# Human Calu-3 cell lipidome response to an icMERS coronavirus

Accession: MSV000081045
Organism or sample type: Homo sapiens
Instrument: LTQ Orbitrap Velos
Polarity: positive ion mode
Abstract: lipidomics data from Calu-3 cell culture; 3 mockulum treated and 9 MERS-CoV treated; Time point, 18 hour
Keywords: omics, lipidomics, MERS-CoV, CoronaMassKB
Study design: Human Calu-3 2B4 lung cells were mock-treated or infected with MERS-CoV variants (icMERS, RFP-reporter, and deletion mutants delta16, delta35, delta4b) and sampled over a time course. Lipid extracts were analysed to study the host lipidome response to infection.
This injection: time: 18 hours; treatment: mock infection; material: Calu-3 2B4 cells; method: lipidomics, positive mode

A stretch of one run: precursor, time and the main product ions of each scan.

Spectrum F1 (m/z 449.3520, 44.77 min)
major (above 25% of base peak) at m/z 85.034, 141.028, 142.068, 290.109, 291.116, 308.148, 309.169, 431.412.
moderate (5-25%) at m/z 86.043, 99.024, 100.079, 143.147, 151.041, 167.032, 289.194, 307.157, 389.323, 391.449.

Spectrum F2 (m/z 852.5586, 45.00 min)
major (above 25% of base peak) at m/z 184.060, 406.429, 653.654, 667.753, 765.646, 793.713, 810.266, 834.758.
moderate (5-25%) at m/z 469.392, 509.344, 539.947, 569.422, 578.341, 700.666, 764.962, 766.626, 792.847, 835.594.

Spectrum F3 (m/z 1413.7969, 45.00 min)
major (above 25% of base peak) at m/z 1266.735, 1267.735, 1413.791.
moderate (5-25%) at m/z 388.121, 550.173, 551.177, 552.188, 696.231, 697.235, 739.552, 885.608, 900.601, 901.603, 1250.742, 1265.737.
minor (below 5%) at m/z 738.548, 902.607, 1047.662.

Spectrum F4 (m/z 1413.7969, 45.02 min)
major (above 25% of base peak) at m/z 1413.810.
moderate (5-25%) at m/z 1266.823.
minor (below 5%) at m/z 696.298, 901.708, 1267.838, 1268.915.

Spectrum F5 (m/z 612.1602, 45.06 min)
major (above 25% of base peak) at m/z 147.065, 149.045, 281.051, 355.069, 400.984, 475.002.
moderate (5-25%) at m/z 167.055, 221.084, 223.063, 299.061, 341.017, 359.028, 418.995, 458.972.
minor (below 5%) at m/z 225.043, 239.095, 285.009, 297.082.

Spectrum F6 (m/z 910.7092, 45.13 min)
major (above 25% of base peak) at m/z 649.717, 650.590, 700.609, 826.653, 852.812, 892.751, 893.651.
moderate (5-25%) at m/z 294.097, 441.347, 455.389, 470.423, 668.721, 825.729, 829.678, 830.461, 836.636, 850.731, 851.826.

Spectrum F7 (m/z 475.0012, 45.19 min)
major (above 25% of base peak) at m/z 417.433, 418.318, 419.375, 456.502, 457.428, 459.055.
moderate (5-25%) at m/z 109.112, 137.126, 235.243, 376.370, 387.346, 415.449, 416.407, 438.472, 439.445, 458.298, 460.051, 466.294.

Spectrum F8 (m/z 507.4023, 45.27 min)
major (above 25% of base peak) at m/z 489.431.
moderate (5-25%) at m/z 253.113, 447.392, 449.681, 465.484, 471.495, 490.484.
minor (below 5%) at m/z 151.082, 225.069, 242.943, 283.065, 329.361, 391.402, 419.371, 433.405, 448.365, 464.322, 475.533.

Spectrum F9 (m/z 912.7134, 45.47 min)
major (above 25% of base peak) at m/z 825.709, 826.705, 894.385.
moderate (5-25%) at m/z 358.321, 469.267, 509.715, 625.709, 629.594, 649.845, 700.530, 754.084, 773.813, 792.763, 809.367, 810.694, 811.390, 827.604, 895.485.

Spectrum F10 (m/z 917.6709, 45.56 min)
major (above 25% of base peak) at m/z 469.387, 470.367, 471.353.
minor (below 5%) at m/z 899.538.

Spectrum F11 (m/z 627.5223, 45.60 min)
major (above 25% of base peak) at m/z 339.334, 340.353, 341.332.
moderate (5-25%) at m/z 269.216, 270.309, 314.379, 315.081, 469.393, 569.409, 584.967, 609.612, 610.609.
minor (below 5%) at m/z 142.983, 144.091, 201.224, 271.275, 541.090, 571.662.

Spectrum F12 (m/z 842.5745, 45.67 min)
major (above 25% of base peak) at m/z 184.042, 463.283, 470.392, 487.269, 500.583, 518.457, 657.656, 680.652, 757.619, 782.884, 824.703, 825.679.
moderate (5-25%) at m/z 393.104, 511.255, 512.312, 643.653, 700.630, 755.464.

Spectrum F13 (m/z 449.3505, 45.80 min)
major (above 25% of base peak) at m/z 85.075, 99.048, 141.067, 142.076, 289.044, 290.147, 291.185, 308.223, 309.207, 431.482.
moderate (5-25%) at m/z 86.105, 100.040, 143.129, 148.993, 307.175, 391.400, 430.527.
minor (below 5%) at m/z 83.018.

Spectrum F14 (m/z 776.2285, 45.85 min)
major (above 25% of base peak) at m/z 184.073, 355.069.
moderate (5-25%) at m/z 223.064, 281.051, 285.009, 299.060, 341.017, 359.028.
minor (below 5%) at m/z 104.106, 124.999, 147.066, 149.045, 185.076, 225.042, 266.998, 297.078, 371.098, 429.089.

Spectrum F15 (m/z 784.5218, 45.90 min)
major (above 25% of base peak) at m/z 184.073.
moderate (5-25%) at m/z 120.966, 219.174, 220.177, 313.274, 325.273, 459.245, 599.499.
minor (below 5%) at m/z 146.981, 203.142, 326.276, 339.290, 340.293, 436.329, 445.231, 446.236, 460.251, 601.512.

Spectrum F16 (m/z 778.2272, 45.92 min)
major (above 25% of base peak) at m/z 184.073.
moderate (5-25%) at m/z 125.000, 149.045, 223.064, 266.998, 281.051, 285.009, 299.061, 341.017, 355.069, 356.070, 357.067.
minor (below 5%) at m/z 185.077, 225.043, 282.052, 283.049, 287.007, 343.014.

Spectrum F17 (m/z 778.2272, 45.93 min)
major (above 25% of base peak) at m/z 505.186, 743.240.
moderate (5-25%) at m/z 281.076, 283.040, 355.103, 357.117, 371.156, 372.151, 373.139, 429.129, 430.132, 431.142, 445.180, 447.158, 503.170, 504.228, 521.186, 742.093.

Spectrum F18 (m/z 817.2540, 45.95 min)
major (above 25% of base peak) at m/z 184.038, 463.298, 757.609, 798.711, 799.630, 800.657.
moderate (5-25%) at m/z 219.139, 461.273, 506.392, 548.483, 598.469, 645.637, 704.674, 729.537, 756.620, 758.637, 774.059, 793.883.

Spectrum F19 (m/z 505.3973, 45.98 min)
major (above 25% of base peak) at m/z 281.080, 282.075, 283.186, 417.106, 445.478, 486.479, 487.544, 488.558.
moderate (5-25%) at m/z 155.034, 221.092, 299.071, 300.058, 301.062, 343.072, 361.101, 449.334, 469.346, 496.856.

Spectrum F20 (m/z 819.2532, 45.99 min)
major (above 25% of base peak) at m/z 184.075, 499.337, 634.697, 678.571, 758.811, 760.610, 801.735.
moderate (5-25%) at m/z 461.331, 489.226, 507.175, 557.133, 667.432, 718.387, 727.521, 759.645, 783.762, 791.578, 800.614.

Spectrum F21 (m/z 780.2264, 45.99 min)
major (above 25% of base peak) at m/z 184.073, 227.200, 255.231.
moderate (5-25%) at m/z 343.015, 355.069, 356.070, 357.067, 359.062.
minor (below 5%) at m/z 149.045, 185.077, 223.064, 281.052, 282.050, 283.046, 285.011, 301.059, 358.069, 361.026.

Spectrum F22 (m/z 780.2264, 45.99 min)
major (above 25% of base peak) at m/z 227.171, 255.191, 505.163, 507.144, 744.462, 745.206.
moderate (5-25%) at m/z 281.028, 283.036, 357.140, 372.126, 373.118, 374.135, 431.143, 432.114, 433.112, 447.217, 504.233, 506.163.

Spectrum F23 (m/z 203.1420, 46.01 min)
major (above 25% of base peak) at m/z 123.081, 142.987, 161.063, 175.206, 185.149, 192.969.
moderate (5-25%) at m/z 73.089, 77.110, 100.993, 116.066, 121.003, 130.159, 133.017, 142.054, 157.146, 161.904, 170.209, 194.079.

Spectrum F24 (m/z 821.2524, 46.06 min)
major (above 25% of base peak) at m/z 459.303, 483.341.
moderate (5-25%) at m/z 339.308, 385.351, 457.404, 477.573, 627.216, 649.630, 701.788, 723.672, 761.686, 762.894, 765.900, 802.897, 803.674, 805.314, 806.179.
minor (below 5%) at m/z 460.341.

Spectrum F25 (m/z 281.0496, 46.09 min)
major (above 25% of base peak) at m/z 245.184, 263.198, 264.233.
moderate (5-25%) at m/z 246.253.
minor (below 5%) at m/z 109.113, 123.100, 137.133, 142.117, 149.074, 156.162, 165.162, 170.056, 175.091, 184.226, 210.210, 221.115, 235.287, 262.220.

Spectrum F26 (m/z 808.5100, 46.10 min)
major (above 25% of base peak) at m/z 370.173, 371.176, 589.343, 808.512.
moderate (5-25%) at m/z 152.007, 219.174, 241.156, 242.160, 588.341, 590.346.
minor (below 5%) at m/z 153.011, 184.073, 220.178, 372.179.

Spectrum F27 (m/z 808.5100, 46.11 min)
major (above 25% of base peak) at m/z 370.204, 371.200, 588.485, 589.441, 590.401.
moderate (5-25%) at m/z 241.109, 372.207, 723.627.
minor (below 5%) at m/z 242.118, 749.657.

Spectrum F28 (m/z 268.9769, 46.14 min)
major (above 25% of base peak) at m/z 233.209, 251.213.
moderate (5-25%) at m/z 109.061, 123.127, 137.139, 177.132, 187.030, 209.145, 211.150, 223.208, 234.273, 250.311, 252.233.
minor (below 5%) at m/z 114.070, 135.049, 149.136, 213.202, 215.225.

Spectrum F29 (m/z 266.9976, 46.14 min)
major (above 25% of base peak) at m/z 223.978, 224.979.
moderate (5-25%) at m/z 169.086, 248.245.
minor (below 5%) at m/z 93.978, 95.085, 103.134, 106.099, 109.101, 115.942, 121.101, 123.081, 153.903, 182.164, 203.144, 249.162, 249.178.

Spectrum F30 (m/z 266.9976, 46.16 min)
major (above 25% of base peak) at m/z 248.261, 249.185.
moderate (5-25%) at m/z 123.111, 138.167, 139.084, 150.107, 151.084, 169.044, 179.173, 207.088, 209.189, 211.182, 221.245, 225.079, 231.249, 250.161.
minor (below 5%) at m/z 193.024, 232.229.

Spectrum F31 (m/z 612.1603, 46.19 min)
major (above 25% of base peak) at m/z 223.063, 281.051, 299.061, 355.069.
moderate (5-25%) at m/z 207.032, 225.043, 266.999, 285.009, 297.081.
minor (below 5%) at m/z 147.065, 149.045, 209.010, 221.084, 311.294, 318.051, 400.987, 550.328.

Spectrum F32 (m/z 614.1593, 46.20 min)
major (above 25% of base peak) at m/z 223.063, 225.059, 281.051, 283.048, 299.060, 301.058, 355.069, 356.070, 357.067.
moderate (5-25%) at m/z 147.064, 207.031, 224.064, 226.044, 282.051, 297.085, 300.062.
minor (below 5%) at m/z 370.056, 400.072.

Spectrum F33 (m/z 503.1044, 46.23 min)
major (above 25% of base peak) at m/z 147.065, 149.045, 221.084, 281.051, 299.061, 326.965, 344.976.
moderate (5-25%) at m/z 167.055, 239.095, 341.017, 359.029, 415.036.
minor (below 5%) at m/z 225.043, 264.269, 265.018, 283.031, 324.988, 399.007.

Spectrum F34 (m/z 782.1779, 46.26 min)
major (above 25% of base peak) at m/z 184.030, 641.613, 709.719, 723.596, 747.290.
moderate (5-25%) at m/z 559.539, 724.645.

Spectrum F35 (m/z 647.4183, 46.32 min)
major (above 25% of base peak) at m/z 535.297, 591.358, 647.422.
moderate (5-25%) at m/z 479.234.
minor (below 5%) at m/z 592.363.

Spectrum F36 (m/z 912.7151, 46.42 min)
major (above 25% of base peak) at m/z 652.623.
moderate (5-25%) at m/z 370.419, 651.792, 726.648, 792.829, 825.657, 826.649, 827.680, 828.636, 853.725, 854.654, 894.555, 895.683.
minor (below 5%) at m/z 287.010, 630.601, 793.553, 814.664, 893.137.

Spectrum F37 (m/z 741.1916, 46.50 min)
major (above 25% of base peak) at m/z 183.983, 377.313, 378.332, 681.565, 682.579, 722.543, 723.589, 724.546.
moderate (5-25%) at m/z 185.041, 364.306, 599.629, 600.644, 617.552, 680.540, 683.566, 697.737, 705.595, 732.768.

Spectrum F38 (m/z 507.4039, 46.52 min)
major (above 25% of base peak) at m/z 489.440.
moderate (5-25%) at m/z 283.104, 409.369, 447.451, 448.378, 451.389, 471.522, 477.422, 490.443.
minor (below 5%) at m/z 284.277, 285.149, 405.372, 410.376, 419.255, 423.457, 450.450, 461.528, 463.349.

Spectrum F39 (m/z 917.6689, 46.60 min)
major (above 25% of base peak) at m/z 469.398, 470.387, 471.374.
minor (below 5%) at m/z 899.768, 917.661.

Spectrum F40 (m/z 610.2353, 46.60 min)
major (above 25% of base peak) at m/z 221.083, 281.050, 283.262, 285.009, 355.069, 549.328.
moderate (5-25%) at m/z 149.044, 184.073, 239.095, 253.214, 255.232, 266.999, 281.248, 299.060, 309.277, 400.985, 415.036, 480.234.

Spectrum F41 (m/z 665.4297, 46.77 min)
major (above 25% of base peak) at m/z 497.243, 535.296, 591.358, 647.421.
moderate (5-25%) at m/z 479.233, 495.266, 540.475, 541.476, 553.304, 609.365.
minor (below 5%) at m/z 98.079, 146.982, 149.059, 184.073, 191.106, 207.139, 217.018, 439.201.

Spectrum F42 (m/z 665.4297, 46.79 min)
major (above 25% of base peak) at m/z 609.395, 647.456.
moderate (5-25%) at m/z 591.478.
minor (below 5%) at m/z 541.501, 553.324.

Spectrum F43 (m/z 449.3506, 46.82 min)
major (above 25% of base peak) at m/z 85.042, 99.042, 141.048, 142.058, 289.159, 290.191, 291.166, 309.205, 431.437.
moderate (5-25%) at m/z 86.030, 100.058, 143.056, 148.960, 149.976, 151.017, 307.203, 308.243, 391.481.

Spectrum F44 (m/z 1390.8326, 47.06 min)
major (above 25% of base peak) at m/z 706.653, 869.008, 1124.787, 1137.943, 1320.129, 1374.563.
moderate (5-25%) at m/z 512.580, 625.432, 693.941, 707.451, 900.737, 901.763, 1036.852, 1038.771, 1066.769, 1124.163, 1233.951, 1321.063.

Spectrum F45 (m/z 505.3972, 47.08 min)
major (above 25% of base peak) at m/z 487.474.
moderate (5-25%) at m/z 283.137, 349.189, 377.435, 405.493, 416.361, 417.359, 417.974, 431.504, 434.397, 445.450, 447.467, 460.401, 462.407, 469.554, 473.688, 488.425, 497.081.

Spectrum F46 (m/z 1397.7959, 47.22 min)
major (above 25% of base peak) at m/z 1397.808.
moderate (5-25%) at m/z 1250.858.
minor (below 5%) at m/z 696.326, 697.342, 885.734, 1251.850, 1252.855.

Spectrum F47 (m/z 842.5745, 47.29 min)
major (above 25% of base peak) at m/z 184.095, 437.360, 513.309, 518.455, 643.791, 657.767, 726.728, 741.658, 783.556, 824.831.
moderate (5-25%) at m/z 198.931, 463.418, 487.379, 710.796, 747.740, 784.818, 799.671, 807.903.

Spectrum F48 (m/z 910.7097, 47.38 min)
major (above 25% of base peak) at m/z 648.671, 650.595, 892.560, 893.633, 910.705.
moderate (5-25%) at m/z 283.066, 603.468, 604.404, 606.390, 649.561, 651.522, 692.448, 726.580, 814.646, 828.346, 832.740, 850.346, 852.602.

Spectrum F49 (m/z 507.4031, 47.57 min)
major (above 25% of base peak) at m/z 489.447.
moderate (5-25%) at m/z 125.070, 207.222, 252.273, 433.468, 447.399, 449.435, 450.063, 462.387, 471.542, 488.530, 490.494, 498.607.
minor (below 5%) at m/z 225.014, 271.019, 300.339, 409.469, 461.538.

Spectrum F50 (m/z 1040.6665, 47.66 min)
major (above 25% of base peak) at m/z 536.544, 1022.661.
moderate (5-25%) at m/z 518.559, 860.651, 878.593, 955.662.
minor (below 5%) at m/z 343.248, 553.967, 554.614, 698.525, 716.507, 787.064, 826.755, 929.731, 930.608, 978.361, 979.681, 1004.683.

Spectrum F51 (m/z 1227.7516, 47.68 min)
major (above 25% of base peak) at m/z 284.306, 408.450, 844.892, 871.583, 1012.880, 1143.013, 1165.965, 1209.760, 1210.722.
moderate (5-25%) at m/z 367.007, 557.462, 877.818, 920.735, 1051.327, 1064.890, 1090.048, 1167.707, 1183.718.

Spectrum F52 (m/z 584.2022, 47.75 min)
major (above 25% of base peak) at m/z 237.079, 238.079, 239.076.
moderate (5-25%) at m/z 313.095.
minor (below 5%) at m/z 163.060, 311.098, 312.098, 357.069.

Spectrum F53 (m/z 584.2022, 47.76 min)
major (above 25% of base peak) at m/z 535.101.
moderate (5-25%) at m/z 237.031, 238.051, 239.031, 373.114.
minor (below 5%) at m/z 311.080, 312.156, 313.098, 371.090, 372.084, 387.166, 533.393.

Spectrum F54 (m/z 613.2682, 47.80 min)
major (above 25% of base peak) at m/z 239.203, 327.333, 340.019, 596.161.
moderate (5-25%) at m/z 594.394.
minor (below 5%) at m/z 203.141, 221.255, 269.267, 343.319, 381.397, 555.549, 593.224, 596.865.

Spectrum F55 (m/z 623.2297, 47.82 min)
major (above 25% of base peak) at m/z 563.437, 566.495, 567.400, 587.550, 604.574, 605.564.
moderate (5-25%) at m/z 434.123, 493.119, 499.376, 505.563, 511.296, 534.751, 535.505, 561.227, 562.728, 565.555, 577.589, 606.605.

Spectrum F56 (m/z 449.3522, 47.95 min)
major (above 25% of base peak) at m/z 85.033, 99.031, 141.042, 142.055, 148.922, 149.904, 288.988, 290.100, 291.107, 308.171, 309.185, 431.431.
moderate (5-25%) at m/z 86.061, 143.117, 150.940, 166.952, 167.947, 307.233.

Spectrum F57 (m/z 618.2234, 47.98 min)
major (above 25% of base peak) at m/z 599.612, 600.605, 601.655.
moderate (5-25%) at m/z 207.162, 427.033, 529.675, 543.573, 557.500, 558.472, 559.611, 562.469, 564.544, 573.741, 578.205, 581.880.
minor (below 5%) at m/z 386.349, 542.521, 583.495.

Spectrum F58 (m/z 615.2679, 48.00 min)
major (above 25% of base peak) at m/z 239.210, 327.331, 328.342, 342.027, 597.723, 598.334.
moderate (5-25%) at m/z 240.292, 241.234, 329.360, 340.090, 341.088, 596.888.
minor (below 5%) at m/z 269.232, 270.324, 344.665, 359.361, 503.564, 557.522.

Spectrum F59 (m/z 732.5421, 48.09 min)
major (above 25% of base peak) at m/z 183.954.
moderate (5-25%) at m/z 184.948, 185.977.
minor (below 5%) at m/z 610.338, 672.678, 714.698, 715.661.

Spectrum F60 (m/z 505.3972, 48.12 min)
major (above 25% of base peak) at m/z 117.079, 153.196, 159.885, 239.869, 244.113, 247.863, 256.952, 272.971, 309.106, 465.108.
